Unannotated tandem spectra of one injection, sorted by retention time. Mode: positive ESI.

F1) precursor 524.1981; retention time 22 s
++++ 60-100% | 182.0811, 165.0548, 136.0755
++ 5-25% | 183.0849, 166.0581, 163.0579, 147.0440, 145.0488, 123.0432, 119.0506

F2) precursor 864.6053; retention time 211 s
++++ 60-100% | 133.0611
+++ 25-60% | 820.7527, 820.4158, 820.0787, 788.0859, 787.7542, 787.4179, 183.1496
++ 5-25% | 435.1682, 104.0520

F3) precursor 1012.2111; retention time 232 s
++++ 60-100% | 763.4086, 735.9104, 735.4083, 522.7944, 485.2363, 372.1532, 243.1083
+++ 25-60% | 782.9064, 701.3783, 426.2370

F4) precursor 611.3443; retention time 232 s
++++ 60-100% | 226.1192
+++ 25-60% | 436.2552, 355.2349, 345.1760, 199.1794, 183.1513
++ 5-25% | 470.2466, 198.1213, 115.0863, 101.0715

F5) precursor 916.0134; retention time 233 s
++++ 60-100% | 345.1777
+++ 25-60% | 226.1185
++ 5-25% | 780.4252, 555.3117, 436.2562, 355.2344, 346.1798, 328.1523, 248.1261, 198.1250

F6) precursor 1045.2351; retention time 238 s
++++ 60-100% | 485.2356, 372.1510, 243.1092
+++ 25-60% | 862.4803, 785.4467, 784.9447, 782.9101, 644.8349, 572.3301, 426.2351

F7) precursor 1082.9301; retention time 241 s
++++ 60-100% | 1082.9248, 862.4753, 839.4509, 785.4476, 784.9403, 711.3993, 598.3168, 572.3273, 485.2356, 426.2335

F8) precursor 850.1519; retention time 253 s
++++ 60-100% | 438.2346
+++ 25-60% | 439.2390, 323.1721, 226.1181
++ 5-25% | 624.3724, 511.2847, 436.2569, 355.2332, 327.1673, 183.1499

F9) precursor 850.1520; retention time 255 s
++++ 60-100% | 438.2338
+++ 25-60% | 439.2403, 323.1740, 226.1197
++ 5-25% | 440.2443, 436.2523, 355.2352, 341.1830, 327.1649, 183.1489

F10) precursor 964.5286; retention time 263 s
++++ 60-100% | 964.5251, 226.1187
+++ 25-60% | 906.9933, 906.4886, 849.9490, 507.2225, 454.2648, 376.1871, 339.2023, 261.1233

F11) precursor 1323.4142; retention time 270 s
++++ 60-100% | 1323.4142
+++ 25-60% | 721.4608, 495.2897, 396.2238, 325.1848, 197.1284
++ 5-25% | 608.3765, 509.3120, 424.2570, 296.1945

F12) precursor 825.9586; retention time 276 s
++++ 60-100% | 203.1216
+++ 25-60% | 507.2225, 226.1192, 197.1282, 155.1169, 129.1034, 110.0718
++ 5-25% | 745.7369, 310.2132, 169.1355

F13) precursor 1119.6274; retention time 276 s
++++ 60-100% | 341.1825, 226.1185
++ 5-25% | 1052.5956, 1051.5972, 905.4916, 887.4767, 624.3752, 511.2840, 342.1862, 323.1725

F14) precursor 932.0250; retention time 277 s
++++ 60-100% | 932.0259
+++ 25-60% | 753.4447, 640.3751, 507.2236, 484.7878, 326.2083, 211.1454, 183.1492, 129.1010, 110.0709

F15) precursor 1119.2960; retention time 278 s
++++ 60-100% | 341.1807, 226.1196
++ 5-25% | 1052.5923, 1051.5990, 905.4844, 887.4867, 624.3701, 511.2880, 342.1876, 323.1696

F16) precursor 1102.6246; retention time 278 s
++++ 60-100% | 552.3158, 468.2586, 453.2491, 387.2036, 369.1933, 354.1777, 300.1703, 272.1757, 226.1185
+++ 25-60% | 572.3298

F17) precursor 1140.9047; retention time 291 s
++++ 60-100% | 226.1180
+++ 25-60% | 1051.5952, 624.3718, 511.2883, 436.2529, 355.2350, 354.1770, 327.1679, 323.1715, 183.1500

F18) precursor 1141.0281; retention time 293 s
++++ 60-100% | 226.1178
+++ 25-60% | 1052.6039, 1051.5989, 624.3737, 511.2867, 436.2608, 355.2324, 354.1803, 323.1721, 183.1484

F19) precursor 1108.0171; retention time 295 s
++++ 60-100% | 345.1775
+++ 25-60% | 436.2575, 226.1191
++ 5-25% | 780.4236, 555.3122, 346.1796, 328.1501, 211.1446, 198.1244, 183.1496

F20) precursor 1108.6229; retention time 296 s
++++ 60-100% | 345.1769
+++ 25-60% | 436.2552, 226.1185
++ 5-25% | 781.4211, 780.4265, 555.3128, 408.2612, 346.1790, 211.1439, 183.1498

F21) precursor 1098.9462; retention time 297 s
++++ 60-100% | 399.2251, 381.2139, 286.1407, 268.1289
+++ 25-60% | 1098.9465, 507.2235, 371.2296, 227.1027, 226.1192
++ 5-25% | 185.0919

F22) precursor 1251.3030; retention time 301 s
++++ 60-100% | 438.2360
+++ 25-60% | 439.2391
++ 5-25% | 1059.6230, 624.3718, 511.2851, 440.2455, 436.2547, 341.1793, 323.1730, 226.1189

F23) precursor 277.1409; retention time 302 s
++++ 60-100% | 219.0564, 201.0458
++ 5-25% | 220.0577, 202.0502, 173.0517
+ 0-5% | 277.1410, 122.9981

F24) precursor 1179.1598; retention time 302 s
++++ 60-100% | 341.1820, 226.1187
+++ 25-60% | 436.2563
++ 5-25% | 1059.6216, 905.4880, 511.2866, 342.1859, 323.1715, 211.1451, 183.1485

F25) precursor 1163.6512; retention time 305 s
++++ 60-100% | 226.1192
+++ 25-60% | 640.3783, 624.3726, 598.3063, 511.2880, 436.2554, 327.1661, 323.1724, 211.1445, 183.1501

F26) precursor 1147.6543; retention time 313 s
++++ 60-100% | 436.2566, 226.1196, 203.1217
+++ 25-60% | 624.3737, 511.2845, 323.1705, 231.1161, 211.1445, 183.1489, 155.1161

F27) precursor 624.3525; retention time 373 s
++++ 60-100% | 622.0287
++ 5-25% | 540.0064
+ 0-5% | 558.0153, 477.9887

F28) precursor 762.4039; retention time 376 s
++++ 60-100% | 516.3093
+++ 25-60% | 517.3104
++ 5-25% | 564.3317, 546.3193, 438.2982, 276.0637, 220.0357, 188.0904, 152.0706, 122.0609

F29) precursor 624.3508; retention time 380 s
++++ 60-100% | 622.0290
++ 5-25% | 540.0061
+ 0-5% | 558.0171, 477.9889, 475.9933, 393.9712

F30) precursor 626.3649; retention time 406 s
++++ 60-100% | 623.0312
+++ 25-60% | 624.0327
++ 5-25% | 541.0094
+ 0-5% | 622.0278, 559.0177, 540.0051, 478.9920, 456.9864, 339.2895

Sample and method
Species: Homo sapiens
Instrument: maXis
Study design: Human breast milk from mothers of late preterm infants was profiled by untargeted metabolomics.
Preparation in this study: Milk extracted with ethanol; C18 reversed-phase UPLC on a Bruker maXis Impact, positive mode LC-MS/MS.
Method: C18 RP-UPLC, positive mode, Bruker maXis Impact
Material: breast milk
Extract: ethanol
Clinical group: healthy
Keywords: SEED, untargeted metabolomics, human breast milk
MassIVE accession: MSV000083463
